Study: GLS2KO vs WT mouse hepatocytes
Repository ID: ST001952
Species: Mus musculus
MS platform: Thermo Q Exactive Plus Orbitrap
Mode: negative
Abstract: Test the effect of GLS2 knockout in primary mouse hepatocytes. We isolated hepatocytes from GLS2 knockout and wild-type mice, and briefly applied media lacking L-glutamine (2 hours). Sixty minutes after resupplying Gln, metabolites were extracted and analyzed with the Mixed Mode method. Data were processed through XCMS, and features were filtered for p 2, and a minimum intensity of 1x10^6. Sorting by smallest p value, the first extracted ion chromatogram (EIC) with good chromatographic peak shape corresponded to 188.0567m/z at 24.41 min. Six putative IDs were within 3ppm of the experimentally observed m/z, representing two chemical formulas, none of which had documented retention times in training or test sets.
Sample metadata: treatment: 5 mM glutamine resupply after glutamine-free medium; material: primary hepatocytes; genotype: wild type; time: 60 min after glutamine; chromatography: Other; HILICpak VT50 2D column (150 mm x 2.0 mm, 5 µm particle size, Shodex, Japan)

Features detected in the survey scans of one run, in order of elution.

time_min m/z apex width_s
29.76 372.024 5.1e4 122
29.77 126.886 4.3e4 11
29.77 69.010 4.1e4 12
29.79 91.004 2.4e5 6
29.80 126.925 4.3e4 7
29.83 126.760 1.4e5 5
29.86 360.716 2.9e5 24
29.86 362.715 2.7e5 26
29.86 126.759 2.6e5 8
29.86 91.004 2.5e5 13
29.86 85.005 1.1e5 61
29.92 146.046 6.8e4 11
29.98 127.052 1.7e5 5
30.04 102.056 2.9e5 186
30.04 128.036 1.8e5 101
30.04 89.025 1.2e5 69
30.04 134.047 1.1e5 77
30.04 275.089 6.2e4 6
30.04 69.010 5.5e4 29
30.04 126.952 4.2e4 12
30.06 72.993 7.5e4 21
30.09 127.052 2.6e5 5
30.09 126.760 1.0e5 5
30.09 126.885 5.2e4 4
30.12 126.886 6.0e4 4
30.12 126.926 5.1e4 8
30.15 126.885 6.5e4 15
30.18 126.759 2.7e5 7
30.18 126.925 5.2e4 7
30.18 115.004 4.5e4 7
30.19 74.943 4.2e4 9
30.21 127.052 1.1e5 5
30.21 126.760 1.1e5 7
30.21 117.020 4.9e4 4
30.24 127.051 2.4e5 5
30.30 126.759 2.1e5 5
30.30 126.926 4.4e4 5
30.33 115.004 7.6e4 15
30.36 127.051 1.7e5 5
30.41 126.759 1.8e5 5
30.41 127.052 1.0e5 7
30.43 91.004 2.5e5 23
30.43 103.040 1.6e5 82
30.43 72.993 8.2e4 8
30.43 172.911 7.0e4 14
30.43 116.036 6.2e4 287
30.43 98.025 4.8e4 32
30.45 127.051 1.6e5 4
30.45 83.025 1.2e5 60
30.45 101.025 5.9e4 23
30.45 146.046 5.8e4 10
30.49 89.025 1.2e5 32
30.51 362.052 4.5e4 12
30.54 126.760 9.4e4 5
30.54 127.052 8.7e4 4
30.54 72.993 7.3e4 16
30.57 126.760 5.7e4 3
30.61 126.759 2.1e5 6
30.63 242.065 2.1e5 150
30.63 170.044 7.6e4 148
30.63 126.885 7.3e4 10
30.63 98.025 5.0e4 29
30.64 126.759 2.3e5 4
30.64 126.925 5.9e4 7
30.67 127.051 2.4e5 14
30.67 96.970 8.9e4 11
30.67 102.957 5.4e4 9
30.75 91.004 2.1e5 10
30.75 101.025 5.2e4 21
30.76 126.925 4.8e4 7
30.76 102.020 4.1e4 83
30.79 72.993 8.2e4 13
30.79 126.885 4.4e4 6
30.82 126.759 2.3e5 3
30.82 127.051 1.8e5 5
30.82 74.942 4.2e4 20
30.84 127.052 5.6e4 5
30.85 126.760 1.0e5 4
30.90 76.012 7.8e4 4
30.96 91.004 2.1e5 12
30.97 128.960 7.6e4 152
30.97 116.036 6.3e4 6
30.99 101.025 4.7e4 8
31.02 126.760 7.9e4 4
31.03 102.056 2.8e5 201
31.03 142.996 2.7e5 143
31.03 119.035 9.0e4 102
31.03 72.993 8.4e4 8
31.03 116.036 7.7e4 48
31.03 126.031 6.1e4 393
31.03 175.081 4.8e4 587
31.05 91.004 2.5e5 12
31.09 126.885 5.1e4 4
31.09 126.925 4.8e4 5
31.10 127.051 2.6e5 4
31.10 74.942 4.9e4 3
31.10 75.075 4.7e4 4
31.13 126.926 5.2e4 5
31.15 126.926 6.3e4 3
31.15 126.885 4.7e4 4
31.19 126.759 1.8e5 6
31.19 127.052 6.6e4 16
31.21 310.053 9.9e4 135
31.25 91.004 2.1e5 15
31.25 102.957 4.1e4 52
31.27 126.760 5.8e4 4
31.31 316.949 8.5e4 75
31.31 378.041 4.2e4 111
31.33 126.759 1.2e5 3
31.33 101.025 4.9e4 12
31.34 72.993 7.5e4 15
31.45 72.993 6.4e4 13
31.48 384.937 4.2e4 60
31.50 101.025 4.3e4 7
31.53 126.760 5.3e4 8
31.61 127.051 1.3e5 8
31.62 126.759 2.0e5 17
31.64 126.885 4.8e4 10
31.64 126.925 4.4e4 4
31.64 74.942 4.3e4 15
31.65 126.760 5.5e4 8
31.67 91.004 2.3e5 20
31.67 72.993 1.0e5 25
31.67 101.025 5.4e4 99
31.69 127.052 5.5e4 15
31.73 128.960 7.9e4 85
31.79 127.051 1.4e5 6
31.90 91.004 2.4e5 47
31.90 128.036 2.1e5 346
31.90 83.025 1.1e5 94
31.90 127.015 5.2e4 59
31.90 102.020 4.3e4 99
32.01 173.007 1.2e5 105
32.02 126.759 1.7e5 4
32.04 127.051 1.5e5 4
32.05 126.760 7.4e4 5
32.10 633.131 2.5e5 7
32.10 126.759 1.6e5 4
32.10 119.035 1.4e5 111
32.10 655.113 9.9e4 9
32.10 72.993 8.3e4 24
32.10 111.009 7.7e4 5
32.10 677.097 4.4e4 10
32.10 74.943 4.2e4 6
32.21 211.883 5.5e4 102
32.23 127.052 7.6e4 6
32.24 127.051 1.4e5 5
32.37 126.760 1.0e5 7
32.40 127.052 2.0e5 5
32.42 380.715 1.9e5 73
32.42 126.759 1.5e5 8
32.42 127.051 1.2e5 6
32.46 85.005 1.3e5 94
32.48 116.036 7.7e4 46
32.61 126.925 4.4e4 4
32.63 126.760 4.9e4 6
32.72 316.949 9.9e4 175
32.72 378.920 6.5e4 174
32.72 378.041 5.1e4 94
32.72 146.962 4.9e4 41
32.74 127.051 1.4e5 6
32.74 384.937 4.3e4 175
32.79 72.993 8.1e4 25
32.79 98.025 4.3e4 71
32.80 100.946 2.1e5 70
32.80 91.004 2.1e5 22
32.80 85.005 1.4e5 40
32.80 116.036 9.0e4 31
32.80 83.025 8.7e4 69
32.80 128.960 7.5e4 40
32.80 172.958 5.8e4 93
32.80 102.020 4.5e4 30
32.88 629.139 4.2e4 9
32.89 127.051 1.1e5 6
32.92 72.993 7.6e4 25
33.00 91.004 2.1e5 10
33.00 103.040 6.1e4 16
33.06 126.759 1.6e5 4
33.06 127.052 5.5e4 6
33.08 127.052 8.0e4 5
33.11 248.961 1.5e5 177
33.14 126.759 1.3e5 4
33.14 127.051 9.5e4 6
33.24 76.012 6.2e4 4
33.28 126.759 1.0e5 4
33.28 72.993 8.2e4 5
33.28 103.040 5.9e4 5
33.32 91.004 2.4e5 21
33.32 85.005 1.4e5 98
33.32 102.020 4.6e4 11
33.32 102.957 4.3e4 69
33.33 128.960 7.8e4 45
33.36 126.759 1.1e5 4
33.50 103.040 6.0e4 12
33.50 126.760 4.3e4 7
33.51 127.051 1.6e5 6
33.51 116.036 7.2e4 35
33.51 102.020 4.8e4 51
33.51 75.075 4.5e4 6
33.59 126.759 1.1e5 4
33.63 126.760 4.1e4 4
33.65 103.040 5.3e4 56
33.70 116.036 5.7e4 4
33.76 126.759 1.5e5 5
33.80 126.759 1.1e5 13
33.87 128.960 5.6e4 5
34.03 127.051 1.2e5 6
34.10 142.996 2.9e5 181
34.10 91.004 2.6e5 54
34.10 89.025 1.8e5 233
34.10 180.974 1.2e5 172
34.10 72.993 8.1e4 47
34.10 116.036 7.1e4 120
34.10 83.025 6.4e4 41
34.10 172.958 5.3e4 46
34.12 128.960 6.6e4 176
34.30 127.051 9.1e4 15
34.31 126.760 4.3e4 6
34.42 91.004 1.7e5 31
34.47 126.759 7.6e4 4
34.56 126.759 1.0e5 5
34.60 72.993 5.5e4 9
34.67 126.760 5.5e4 6
34.67 127.052 4.1e4 14
34.84 126.759 7.4e4 17
34.93 91.004 1.4e5 5
34.96 76.012 4.8e4 4
35.01 98.949 2.1e5 56
35.01 85.005 7.4e4 45
35.17 742.073 8.9e4 11
35.34 606.077 6.7e4 25
35.34 126.759 5.2e4 17
35.34 146.962 4.8e4 371
35.34 158.979 4.5e4 61
35.36 127.051 5.9e4 7
35.39 91.004 1.8e5 40
35.39 72.993 6.5e4 113
35.39 172.911 4.5e4 43
35.39 102.020 4.2e4 47
35.63 172.958 6.6e4 86
35.77 127.051 5.4e4 10
35.83 126.759 5.2e4 12
36.00 173.007 1.8e5 424
36.10 316.740 2.5e5 208
36.10 318.738 1.0e5 53
36.34 172.958 5.9e4 15
36.37 184.986 2.6e5 16
36.37 206.968 6.7e4 16
36.46 91.004 1.2e5 12
36.55 91.004 9.8e4 6
36.67 91.004 1.1e5 8
36.74 116.036 4.6e4 39
36.76 91.004 1.1e5 7
36.77 565.051 4.2e4 25
36.91 172.958 5.4e4 15
36.91 126.759 5.0e4 5
37.07 91.004 1.1e5 18
37.07 72.993 4.3e4 18
37.19 98.949 1.0e5 263
37.19 172.958 5.7e4 17
37.38 91.004 1.2e5 17
37.52 172.958 5.2e4 9
37.54 72.993 4.3e4 44
37.55 91.004 1.2e5 26
37.55 127.051 6.6e4 10
37.55 126.759 5.6e4 11
37.69 172.958 5.2e4 12
37.90 126.759 4.1e4 11
37.99 127.051 4.3e4 11
38.11 91.004 1.3e5 36
38.11 172.958 5.5e4 30
38.56 128.960 5.1e4 263
38.67 126.759 4.1e4 7
38.69 91.004 1.2e5 50
38.69 116.036 5.0e4 183
38.76 172.958 5.6e4 34
38.85 89.025 1.5e5 300
39.13 126.759 4.5e4 7
39.15 127.051 6.1e4 7
39.18 172.958 5.6e4 30
39.30 91.004 1.3e5 16
39.38 426.024 2.0e5 29
39.38 172.958 4.9e4 12
39.57 172.958 5.3e4 5
39.64 172.958 5.3e4 8
39.76 126.759 4.9e4 11
39.86 127.015 7.6e4 371
40.10 116.036 5.2e4 39
40.35 89.025 1.5e5 80
40.42 127.051 4.5e4 5
40.61 91.004 1.3e5 83
40.61 127.015 7.3e4 80
40.61 116.036 4.8e4 15
40.84 172.958 5.3e4 43
41.18 116.036 4.6e4 26
41.24 128.960 4.3e4 6
41.29 91.004 1.3e5 6
41.29 116.036 4.5e4 9
41.31 127.015 7.9e4 140
41.40 172.958 5.0e4 21
41.42 116.036 4.9e4 66
41.69 127.051 4.3e4 5
41.69 126.759 4.3e4 8
41.71 172.958 5.2e4 11
42.18 172.958 4.9e4 9
42.35 127.051 4.2e4 12
42.54 172.958 5.2e4 16
42.72 91.004 1.4e5 59
42.72 172.958 4.7e4 10
43.08 172.958 5.7e4 22
43.17 127.051 5.9e4 5
43.28 116.036 5.0e4 68
43.38 91.004 1.3e5 34
43.54 172.958 5.3e4 22
43.75 91.004 1.3e5 86
43.77 116.036 4.7e4 17
43.80 128.960 5.1e4 172
43.84 172.958 5.2e4 23
44.17 127.051 6.0e4 5
44.35 172.958 5.2e4 21
44.71 127.051 4.9e4 6
44.73 172.958 4.7e4 25
44.94 126.759 4.4e4 21
45.10 172.958 5.0e4 11
45.29 194.893 2.9e5 419
45.29 89.025 1.7e5 317
45.29 91.004 1.3e5 19
45.74 91.004 1.2e5 26
45.74 172.958 4.8e4 9
45.74 127.051 4.4e4 11
45.76 126.759 4.6e4 7
45.93 91.004 1.2e5 18
46.13 172.958 5.1e4 73
46.20 91.004 1.1e5 11
46.36 91.004 1.5e5 46
46.36 196.911 7.1e4 530
46.43 126.759 4.6e4 6
47.06 127.051 4.8e4 17
47.13 91.004 1.5e5 69
47.17 172.958 4.9e4 17
47.48 126.759 6.0e4 5
47.68 172.958 5.1e4 6
47.76 127.015 8.8e4 291
47.76 172.958 5.4e4 8
47.96 172.958 4.9e4 13
48.05 126.759 4.5e4 8
48.25 211.883 4.9e4 172
48.27 172.958 1.5e5 8
48.31 208.935 8.1e4 6
48.31 134.976 5.7e4 12
48.32 224.804 1.8e5 10
48.32 226.802 1.2e5 7
48.32 300.871 4.2e4 6
48.32 132.868 4.2e4 7
48.39 309.172 1.8e5 8
48.39 339.234 6.5e4 7
48.39 160.842 5.9e4 9
48.39 162.840 5.1e4 10
48.41 242.177 1.6e5 9
48.41 87.009 5.1e4 53
48.42 318.738 2.7e5 20
48.42 89.025 2.6e5 35
48.42 242.065 1.4e5 25
48.42 253.145 1.4e5 9
48.42 127.015 1.3e5 23
48.42 250.145 1.0e5 10
48.42 239.130 9.8e4 11
48.42 233.155 9.5e4 14
48.42 147.067 9.4e4 15
48.42 72.993 8.9e4 13
48.42 227.093 7.0e4 7
48.42 145.051 6.6e4 15
48.42 209.155 5.7e4 8
48.42 225.150 5.2e4 10
48.42 170.044 4.8e4 25
48.42 208.110 4.7e4 5
48.42 164.109 4.7e4 9
48.42 371.145 4.3e4 15
48.42 131.035 4.2e4 14
48.42 362.716 4.1e4 6
48.43 191.020 1.8e5 8
48.43 265.109 1.6e5 8
48.43 187.098 8.4e4 10
48.43 255.088 7.3e4 8
48.43 127.077 6.4e4 10
48.43 267.088 5.7e4 12
48.43 165.020 5.7e4 26
48.43 247.062 5.0e4 7
48.43 360.716 4.6e4 10
48.43 211.098 4.6e4 8
48.45 173.082 6.4e4 12
48.45 126.760 6.3e4 11
48.45 129.020 5.7e4 57
48.47 251.093 2.5e5 7
48.47 207.103 1.4e5 7
48.47 127.052 1.2e5 5
48.47 74.942 4.9e4 11
48.48 252.101 2.8e5 8
48.48 126.760 2.7e5 5
48.48 127.052 2.2e5 4
